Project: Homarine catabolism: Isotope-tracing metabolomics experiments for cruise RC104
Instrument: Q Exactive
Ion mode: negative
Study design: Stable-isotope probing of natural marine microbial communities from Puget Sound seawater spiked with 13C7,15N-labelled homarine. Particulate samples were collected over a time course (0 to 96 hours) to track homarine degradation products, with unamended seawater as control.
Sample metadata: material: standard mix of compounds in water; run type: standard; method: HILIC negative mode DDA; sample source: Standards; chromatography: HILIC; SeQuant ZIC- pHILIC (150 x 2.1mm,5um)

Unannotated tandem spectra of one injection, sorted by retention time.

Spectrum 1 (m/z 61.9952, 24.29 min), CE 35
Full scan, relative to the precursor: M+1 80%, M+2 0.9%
- VERY STRONG (over 60%): 61.987,61.995
- WEAK (up to 5%): 60.992

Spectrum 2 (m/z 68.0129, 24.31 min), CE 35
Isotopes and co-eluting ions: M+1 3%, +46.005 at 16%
- VERY STRONG (over 60%): 68.013
- STRONG (25 to 60%): 50.002
- WEAK (up to 5%): 65.997

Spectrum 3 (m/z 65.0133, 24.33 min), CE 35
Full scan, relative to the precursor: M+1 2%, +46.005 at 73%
- VERY STRONG (over 60%): 65.013
- WEAK (up to 5%): 64.005

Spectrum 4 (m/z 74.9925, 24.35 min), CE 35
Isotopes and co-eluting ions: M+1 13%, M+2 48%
- VERY STRONG (over 60%): 74.993
- WEAK (up to 5%): 57.992,72.992

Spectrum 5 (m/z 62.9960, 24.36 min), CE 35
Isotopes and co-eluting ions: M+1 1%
- VERY STRONG (over 60%): 62.996
- WEAK (up to 5%): 60.992

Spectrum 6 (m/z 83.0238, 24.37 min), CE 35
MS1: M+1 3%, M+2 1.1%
- VERY STRONG (over 60%): 83.024
- WEAK (up to 5%): 65.013,65.997,68.000

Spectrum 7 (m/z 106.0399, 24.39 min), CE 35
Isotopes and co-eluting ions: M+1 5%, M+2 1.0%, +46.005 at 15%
- VERY STRONG (over 60%): 106.040
- MEDIUM (5 to 25%): 64.018,65.013
- WEAK (up to 5%): 65.997,78.933,79.029

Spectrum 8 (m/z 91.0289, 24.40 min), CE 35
- VERY STRONG (over 60%): 91.029
- MEDIUM (5 to 25%): 50.002,74.990
- WEAK (up to 5%): 57.895,60.943,64.018,65.013,65.986,73.999,81.088

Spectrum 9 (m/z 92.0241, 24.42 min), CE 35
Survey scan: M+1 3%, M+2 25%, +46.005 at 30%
- VERY STRONG (over 60%): 65.013
- STRONG (25 to 60%): 92.024
- WEAK (up to 5%): 50.002

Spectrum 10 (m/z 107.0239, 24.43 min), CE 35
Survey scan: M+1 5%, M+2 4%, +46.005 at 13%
- VERY STRONG (over 60%): 65.013
- STRONG (25 to 60%): 65.997
- MEDIUM (5 to 25%): 64.006,107.024
- WEAK (up to 5%): 64.018

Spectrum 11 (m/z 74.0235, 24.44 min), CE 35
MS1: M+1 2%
- VERY STRONG (over 60%): 57.992,74.024
- MEDIUM (5 to 25%): 59.984
- WEAK (up to 5%): 59.013

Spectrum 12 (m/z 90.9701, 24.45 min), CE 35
- VERY STRONG (over 60%): 90.970
- STRONG (25 to 60%): 50.002
- MEDIUM (5 to 25%): 64.018,74.990
- WEAK (up to 5%): 65.013,74.987

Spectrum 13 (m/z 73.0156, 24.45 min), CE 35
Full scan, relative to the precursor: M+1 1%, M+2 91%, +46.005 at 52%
- VERY STRONG (over 60%): 73.016
- MEDIUM (5 to 25%): 57.992
- WEAK (up to 5%): 56.013,61.184,66.109

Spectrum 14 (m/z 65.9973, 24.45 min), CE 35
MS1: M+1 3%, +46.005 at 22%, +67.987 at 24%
- VERY STRONG (over 60%): 65.997,66.009

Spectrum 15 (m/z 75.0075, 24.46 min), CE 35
- VERY STRONG (over 60%): 75.008
- MEDIUM (5 to 25%): 72.992
- WEAK (up to 5%): 57.992

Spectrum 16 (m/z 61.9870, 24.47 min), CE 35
- VERY STRONG (over 60%): 61.987,61.995
- WEAK (up to 5%): 60.992

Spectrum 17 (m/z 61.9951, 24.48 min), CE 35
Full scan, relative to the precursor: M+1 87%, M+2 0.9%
- VERY STRONG (over 60%): 61.987,61.995
- WEAK (up to 5%): 60.992

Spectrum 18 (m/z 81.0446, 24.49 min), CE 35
- VERY STRONG (over 60%): 81.045
- MEDIUM (5 to 25%): 65.013
- WEAK (up to 5%): 64.018

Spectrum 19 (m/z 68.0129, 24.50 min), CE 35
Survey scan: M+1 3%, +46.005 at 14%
- VERY STRONG (over 60%): 68.013
- STRONG (25 to 60%): 50.002
- WEAK (up to 5%): 65.997

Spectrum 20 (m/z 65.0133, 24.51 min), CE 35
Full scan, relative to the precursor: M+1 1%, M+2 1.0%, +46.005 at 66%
- VERY STRONG (over 60%): 65.013
- WEAK (up to 5%): 64.006

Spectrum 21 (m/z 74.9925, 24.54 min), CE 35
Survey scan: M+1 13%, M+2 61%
- VERY STRONG (over 60%): 74.993
- WEAK (up to 5%): 57.992,72.992

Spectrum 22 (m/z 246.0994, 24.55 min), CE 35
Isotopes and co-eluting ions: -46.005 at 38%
- VERY STRONG (over 60%): 65.013,65.997,109.040,121.039,148.051,189.078,219.088,246.100
- STRONG (25 to 60%): 61.987,74.993,82.040,83.024,92.024,92.993,106.040,107.024,111.019,120.056,122.035,123.019,134.035,136.051,160.050,164.046,176.082,189.115,190.974,219.052

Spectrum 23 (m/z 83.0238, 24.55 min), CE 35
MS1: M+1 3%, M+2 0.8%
- VERY STRONG (over 60%): 83.024
- MEDIUM (5 to 25%): 65.013
- WEAK (up to 5%): 65.997,68.001

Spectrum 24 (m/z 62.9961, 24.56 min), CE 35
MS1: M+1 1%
- VERY STRONG (over 60%): 62.996
- WEAK (up to 5%): 60.992

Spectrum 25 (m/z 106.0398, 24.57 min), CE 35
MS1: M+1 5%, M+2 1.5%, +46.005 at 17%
- VERY STRONG (over 60%): 106.040
- MEDIUM (5 to 25%): 64.018,65.013
- WEAK (up to 5%): 65.997,79.029,96.043

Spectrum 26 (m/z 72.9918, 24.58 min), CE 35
- VERY STRONG (over 60%): 72.992
- MEDIUM (5 to 25%): 57.992
- WEAK (up to 5%): 60.131,61.504,71.093

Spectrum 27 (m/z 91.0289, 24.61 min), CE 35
- VERY STRONG (over 60%): 91.029
- STRONG (25 to 60%): 50.002
- MEDIUM (5 to 25%): 74.990
- WEAK (up to 5%): 64.018,65.013

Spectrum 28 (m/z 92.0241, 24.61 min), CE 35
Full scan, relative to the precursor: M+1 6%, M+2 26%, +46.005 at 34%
- VERY STRONG (over 60%): 65.013
- STRONG (25 to 60%): 92.024
- WEAK (up to 5%): 50.002

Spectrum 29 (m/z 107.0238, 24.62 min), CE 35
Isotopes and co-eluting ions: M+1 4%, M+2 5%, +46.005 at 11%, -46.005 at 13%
- VERY STRONG (over 60%): 65.013
- STRONG (25 to 60%): 65.997
- MEDIUM (5 to 25%): 64.006,107.024
- WEAK (up to 5%): 64.018

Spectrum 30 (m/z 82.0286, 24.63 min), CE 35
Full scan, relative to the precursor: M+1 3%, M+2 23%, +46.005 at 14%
- VERY STRONG (over 60%): 82.029
- MEDIUM (5 to 25%): 65.997
- WEAK (up to 5%): 55.018,64.018,66.009
